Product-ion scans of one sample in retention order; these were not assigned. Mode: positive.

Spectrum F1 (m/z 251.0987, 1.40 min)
-----
(235.957 33)
(234.950 200)
(216.941 109)
(198.928 91)
(137.046 999)
(136.062 54)
(110.034 35)
-----

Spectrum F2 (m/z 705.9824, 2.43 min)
-----
(705.984 221)
(645.013 105)
(644.011 999)
(622.028 53)
(602.022 182)
(84.961 52)
-----

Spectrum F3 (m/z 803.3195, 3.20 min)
-----
(803.324 75)
(664.289 43)
(586.246 163)
(585.239 418)
(568.230 56)
(567.221 78)
(318.139 108)
(317.135 610)
(302.138 43)
(301.138 58)
(300.127 169)
(299.123 999)
(282.117 43)
(281.113 232)
(270.118 88)
(269.113 925)
(241.088 49)
(240.086 394)
(239.097 77)
(223.105 50)
(222.071 63)
(204.084 67)
(196.097 342)
(182.080 146)
(182.049 69)
(181.050 374)
(138.054 72)
(135.044 60)
-----

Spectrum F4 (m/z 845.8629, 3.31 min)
-----
(627.789 103)
(624.311 73)
(623.309 235)
(622.306 699)
(517.263 176)
(500.253 65)
(499.252 159)
(489.265 76)
(481.238 70)
(404.172 120)
(386.162 67)
(318.142 108)
(317.134 596)
(300.127 180)
(299.123 999)
(282.119 90)
(281.115 248)
(241.089 93)
(240.087 519)
(229.155 103)
(222.075 181)
(219.132 92)
(197.097 111)
(196.096 492)
(182.049 90)
(181.049 440)
(180.067 100)
(138.055 99)
-----

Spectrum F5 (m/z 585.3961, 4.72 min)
-----
(585.395 42)
(583.327 41)
(583.284 46)
(482.338 63)
(467.245 42)
(466.235 63)
(465.219 39)
(411.106 98)
(383.264 81)
(369.251 85)
(355.274 66)
(344.167 60)
(343.165 999)
(271.184 83)
(270.179 339)
(227.177 79)
(225.160 55)
(213.159 135)
(203.138 101)
(199.180 39)
(185.164 83)
(180.102 51)
(171.114 39)
(157.098 165)
(137.060 50)
(129.103 71)
(116.071 54)
(86.097 203)
-----

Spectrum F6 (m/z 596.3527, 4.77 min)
-----
(596.353 52)
(594.336 186)
(593.333 326)
(471.267 68)
(470.263 228)
(469.256 214)
(468.250 211)
(346.180 63)
(345.176 374)
(344.172 999)
(343.165 462)
(325.153 10)
(285.160 17)
(271.142 17)
(180.101 11)
(126.092 12)
-----

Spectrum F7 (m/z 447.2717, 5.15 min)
-----
(445.304 445)
(445.262 578)
(444.235 373)
(431.302 369)
(430.248 317)
(429.268 542)
(413.307 630)
(395.296 642)
(371.258 542)
(270.196 397)
(269.187 433)
(253.197 999)
(251.180 357)
(180.102 329)
(173.133 566)
(149.132 365)
(143.084 385)
(136.061 534)
(133.100 401)
(113.097 313)
(91.055 393)
-----

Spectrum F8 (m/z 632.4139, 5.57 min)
-----
(632.412 627)
(614.397 76)
(483.260 82)
(482.246 72)
(481.246 188)
(465.251 278)
(464.241 90)
(463.234 177)
(448.246 107)
(447.241 377)
(446.233 65)
(445.226 285)
(429.232 182)
(427.217 155)
(418.253 107)
(409.249 80)
(401.253 68)
(400.251 63)
(391.289 78)
(374.280 90)
(373.273 462)
(371.259 77)
(356.266 182)
(355.262 999)
(353.247 151)
(337.251 117)
(161.132 114)
(159.118 150)
-----

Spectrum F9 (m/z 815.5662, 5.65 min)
-----
(409.292 34)
(408.283 61)
(407.279 212)
(392.289 32)
(391.285 175)
(390.271 49)
(389.269 257)
(387.256 23)
(375.277 34)
(374.278 213)
(373.274 914)
(372.261 77)
(371.258 329)
(357.269 26)
(356.266 240)
(355.263 999)
(354.252 125)
(353.247 424)
(343.261 54)
(338.255 32)
(337.252 123)
(336.240 34)
(335.238 121)
(325.253 27)
(271.167 27)
(195.138 25)
(177.127 23)
(159.117 40)
-----

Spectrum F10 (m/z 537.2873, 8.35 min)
-----
(537.287 999)
(524.269 29)
(522.262 54)
(510.291 137)
(509.293 277)
(437.267 62)
(422.252 29)
-----

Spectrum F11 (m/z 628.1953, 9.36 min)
-----
(430.090 41)
(429.090 80)
(373.090 61)
(372.103 70)
(371.100 230)
(360.026 71)
(359.027 207)
(357.067 226)
(356.070 370)
(355.069 999)
(341.019 76)
(301.059 75)
(300.063 118)
(299.061 557)
(297.082 70)
(287.010 47)
(286.009 108)
(285.009 397)
(282.052 40)
(281.052 194)
(266.998 106)
(225.043 264)
(224.063 138)
(223.063 614)
(207.032 46)
(167.054 58)
(149.044 61)
(73.048 83)
-----

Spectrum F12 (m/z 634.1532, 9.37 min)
-----
(634.151 999)
(374.099 212)
(373.100 266)
(372.102 143)
(361.023 241)
(359.064 240)
(358.066 682)
(357.068 678)
(356.072 314)
(355.071 205)
(343.013 113)
(302.062 186)
(301.058 336)
(300.060 298)
(299.065 275)
(287.004 263)
(286.010 189)
(285.012 149)
(269.001 127)
(267.994 128)
(227.044 210)
(226.061 182)
(226.047 178)
(225.060 694)
(224.065 297)
(223.064 384)
(91.057 114)
(73.049 134)
-----

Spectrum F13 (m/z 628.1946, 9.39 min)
-----
(429.087 108)
(373.087 83)
(372.103 75)
(371.102 217)
(361.023 46)
(360.030 61)
(359.031 207)
(357.067 204)
(356.071 412)
(355.069 999)
(341.021 71)
(301.063 62)
(300.062 110)
(299.061 519)
(297.084 74)
(286.011 67)
(285.009 376)
(282.052 56)
(281.052 180)
(266.998 141)
(226.044 62)
(225.043 249)
(224.062 134)
(223.063 586)
(207.031 51)
(167.056 56)
(149.044 55)
(73.048 102)
-----

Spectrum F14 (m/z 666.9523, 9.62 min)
-----
(203.124 132)
(87.045 999)
-----

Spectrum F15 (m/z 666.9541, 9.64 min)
-----
(117.092 391)
(87.044 999)
-----

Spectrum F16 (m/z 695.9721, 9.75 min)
-----
(675.437 188)
(216.921 222)
(184.889 154)
(87.045 999)
-----

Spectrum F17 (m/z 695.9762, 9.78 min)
-----
(675.952 269)
(675.453 302)
(399.242 177)
(203.128 437)
(117.089 244)
(87.044 999)
-----

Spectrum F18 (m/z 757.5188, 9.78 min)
-----
(757.521 999)
(503.324 45)
(389.244 51)
(157.104 61)
(117.088 62)
-----

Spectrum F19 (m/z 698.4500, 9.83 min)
-----
(698.454 999)
(429.092 85)
(359.029 153)
(355.073 290)
(355.007 66)
(341.012 84)
(299.061 184)
(297.084 100)
(285.007 72)
(281.052 125)
(223.063 218)
(167.056 68)
(87.044 266)
-----

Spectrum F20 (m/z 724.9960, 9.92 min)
-----
(203.128 267)
(117.093 540)
(87.045 999)
-----

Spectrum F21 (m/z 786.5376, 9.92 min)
-----
(786.544 999)
(783.536 49)
(313.195 52)
(233.176 75)
(175.131 109)
(117.092 89)
-----

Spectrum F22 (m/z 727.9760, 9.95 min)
-----
(727.979 999)
(725.152 52)
(704.952 46)
(704.469 55)
(417.244 45)
(203.132 52)
(87.045 235)
-----

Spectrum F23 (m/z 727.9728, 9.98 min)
-----
(727.976 999)
(726.158 80)
(725.154 57)
(203.125 80)
(87.044 179)
-----

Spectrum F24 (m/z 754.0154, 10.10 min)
-----
(733.493 98)
(417.245 112)
(341.191 119)
(284.813 150)
(261.170 180)
(203.127 242)
(157.123 101)
(145.084 129)
(117.091 153)
(87.045 999)
-----

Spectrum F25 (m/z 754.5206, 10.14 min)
-----
(733.998 183)
(203.124 312)
(87.046 999)
-----

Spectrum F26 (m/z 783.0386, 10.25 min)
-----
(319.216 125)
(261.171 200)
(203.127 250)
(175.130 192)
(87.045 999)
-----

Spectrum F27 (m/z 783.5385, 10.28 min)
-----
(783.536 155)
(763.008 116)
(359.205 107)
(341.192 107)
(233.177 112)
(203.129 217)
(200.123 118)
(190.904 102)
(145.086 173)
(87.045 999)
-----

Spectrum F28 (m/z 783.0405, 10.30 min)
-----
(781.187 999)
(372.106 132)
(358.070 292)
(357.066 162)
(356.071 124)
(299.060 146)
(261.166 132)
(203.131 304)
(200.116 151)
(87.045 682)
-----

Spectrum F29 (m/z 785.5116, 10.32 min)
-----
(785.518 999)
(783.541 66)
(783.189 80)
(782.195 92)
(763.019 69)
(591.378 58)
(203.133 56)
(88.046 45)
(87.044 284)
-----

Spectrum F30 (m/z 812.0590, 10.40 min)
-----
(417.243 152)
(261.170 141)
(203.126 402)
(200.116 117)
(87.045 999)
-----

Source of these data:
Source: Mus musculus
Mass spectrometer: maXis
Preparation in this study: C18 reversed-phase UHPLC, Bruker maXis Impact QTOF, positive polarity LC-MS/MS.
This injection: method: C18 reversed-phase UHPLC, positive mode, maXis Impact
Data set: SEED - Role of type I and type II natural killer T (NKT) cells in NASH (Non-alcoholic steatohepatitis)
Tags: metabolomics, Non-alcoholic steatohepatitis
